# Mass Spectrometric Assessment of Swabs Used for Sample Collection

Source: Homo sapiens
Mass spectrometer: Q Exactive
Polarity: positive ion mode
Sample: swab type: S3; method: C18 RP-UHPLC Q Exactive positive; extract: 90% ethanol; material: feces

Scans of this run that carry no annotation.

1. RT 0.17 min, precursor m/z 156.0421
> m/z = 56.9652; abundance = 6
> m/z = 72.9375; abundance = 53
> m/z = 74.0967; abundance = 15
> m/z = 90.9478; abundance = 23
> m/z = 113.9638; abundance = 76
> m/z = 130.0631; abundance = 10
> m/z = 131.9745; abundance = 47
> m/z = 132.9586; abundance = 10
> m/z = 140.0469; abundance = 4
> m/z = 156.0423; abundance = 100

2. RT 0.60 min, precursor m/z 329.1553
> m/z = 70.0654; abundance = 3
> m/z = 81.0334; abundance = 3
> m/z = 86.0966; abundance = 3
> m/z = 122.0600; abundance = 3
> m/z = 144.0653; abundance = 3
> m/z = 197.1282; abundance = 5
> m/z = 213.0219; abundance = 4
> m/z = 231.0326; abundance = 4
> m/z = 285.1001; abundance = 3
> m/z = 329.1579; abundance = 100

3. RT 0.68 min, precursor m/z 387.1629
> m/z = 167.0707; abundance = 6
> m/z = 184.0742; abundance = 8
> m/z = 193.9514; abundance = 4
> m/z = 343.1921; abundance = 5
> m/z = 387.1632; abundance = 100

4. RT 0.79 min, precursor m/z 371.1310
> m/z = 85.0285; abundance = 6
> m/z = 89.0599; abundance = 10
> m/z = 133.0856; abundance = 8
> m/z = 163.0056; abundance = 7
> m/z = 207.0317; abundance = 14
> m/z = 242.1123; abundance = 8
> m/z = 300.2093; abundance = 7
> m/z = 371.1295; abundance = 100

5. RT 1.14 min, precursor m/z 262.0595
> m/z = 87.0444; abundance = 57
> m/z = 107.0493; abundance = 51
> m/z = 163.0393; abundance = 80
> m/z = 167.0709; abundance = 52
> m/z = 180.0411; abundance = 60
> m/z = 193.0496; abundance = 81
> m/z = 195.0658; abundance = 100
> m/z = 227.0566; abundance = 71
> m/z = 247.0538; abundance = 56
> m/z = 256.0622; abundance = 59

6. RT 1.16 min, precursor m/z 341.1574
> m/z = 104.1070; abundance = 1
> m/z = 113.9503; abundance = 1
> m/z = 323.1479; abundance = 12
> m/z = 341.1570; abundance = 100

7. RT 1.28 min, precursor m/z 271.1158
> m/z = 70.0655; abundance = 16
> m/z = 85.0286; abundance = 10
> m/z = 86.0966; abundance = 9
> m/z = 197.0442; abundance = 9
> m/z = 225.0449; abundance = 9
> m/z = 229.0375; abundance = 12
> m/z = 247.0129; abundance = 15
> m/z = 249.0092; abundance = 10
> m/z = 271.1151; abundance = 100

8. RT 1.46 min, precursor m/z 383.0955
> m/z = 238.0667; abundance = 5
> m/z = 257.0697; abundance = 7
> m/z = 274.0164; abundance = 5
> m/z = 308.8410; abundance = 5
> m/z = 383.0920; abundance = 100

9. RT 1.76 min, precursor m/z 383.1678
> m/z = 54.9421; abundance = 4
> m/z = 70.9548; abundance = 4
> m/z = 155.8153; abundance = 5
> m/z = 383.1671; abundance = 100

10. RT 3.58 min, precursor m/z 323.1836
> m/z = 95.0492; abundance = 5
> m/z = 95.0855; abundance = 5
> m/z = 99.0440; abundance = 6
> m/z = 107.0858; abundance = 5
> m/z = 109.0648; abundance = 6
> m/z = 111.0803; abundance = 5
> m/z = 123.0805; abundance = 5
> m/z = 137.0601; abundance = 5
> m/z = 305.1745; abundance = 7
> m/z = 323.1836; abundance = 100

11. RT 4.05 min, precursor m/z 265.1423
> m/z = 81.0700; abundance = 14
> m/z = 95.0491; abundance = 12
> m/z = 99.0440; abundance = 12
> m/z = 109.0649; abundance = 12
> m/z = 119.0857; abundance = 11
> m/z = 123.0805; abundance = 12
> m/z = 149.0966; abundance = 11
> m/z = 247.1323; abundance = 16
> m/z = 247.1688; abundance = 12
> m/z = 265.1415; abundance = 100

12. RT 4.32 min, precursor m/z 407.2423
> m/z = 81.0701; abundance = 18
> m/z = 95.0857; abundance = 18
> m/z = 99.0441; abundance = 19
> m/z = 107.0492; abundance = 17
> m/z = 107.0857; abundance = 19
> m/z = 125.0965; abundance = 19
> m/z = 145.1017; abundance = 17
> m/z = 149.0965; abundance = 20
> m/z = 163.1119; abundance = 19
> m/z = 407.2436; abundance = 100

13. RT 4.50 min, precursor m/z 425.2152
> m/z = 81.0701; abundance = 13
> m/z = 93.0701; abundance = 16
> m/z = 107.0856; abundance = 14
> m/z = 125.0962; abundance = 19
> m/z = 135.0804; abundance = 14
> m/z = 149.0965; abundance = 13
> m/z = 153.0914; abundance = 17
> m/z = 163.1120; abundance = 13
> m/z = 227.1279; abundance = 13
> m/z = 425.2102; abundance = 100

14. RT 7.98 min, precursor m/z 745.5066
> m/z = 57.0702; abundance = 6
> m/z = 89.0599; abundance = 11
> m/z = 133.0861; abundance = 11
> m/z = 133.9504; abundance = 6
> m/z = 357.1042; abundance = 7
> m/z = 385.8507; abundance = 8
> m/z = 401.8689; abundance = 7
> m/z = 420.2985; abundance = 7
> m/z = 745.5078; abundance = 100

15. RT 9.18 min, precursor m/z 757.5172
> m/z = 57.0339; abundance = 45
> m/z = 59.0496; abundance = 100
> m/z = 68.0254; abundance = 36
> m/z = 96.9171; abundance = 44
> m/z = 117.0910; abundance = 40
> m/z = 137.0089; abundance = 44
> m/z = 150.0782; abundance = 42
> m/z = 214.1756; abundance = 45
> m/z = 276.9532; abundance = 44
> m/z = 391.9182; abundance = 49
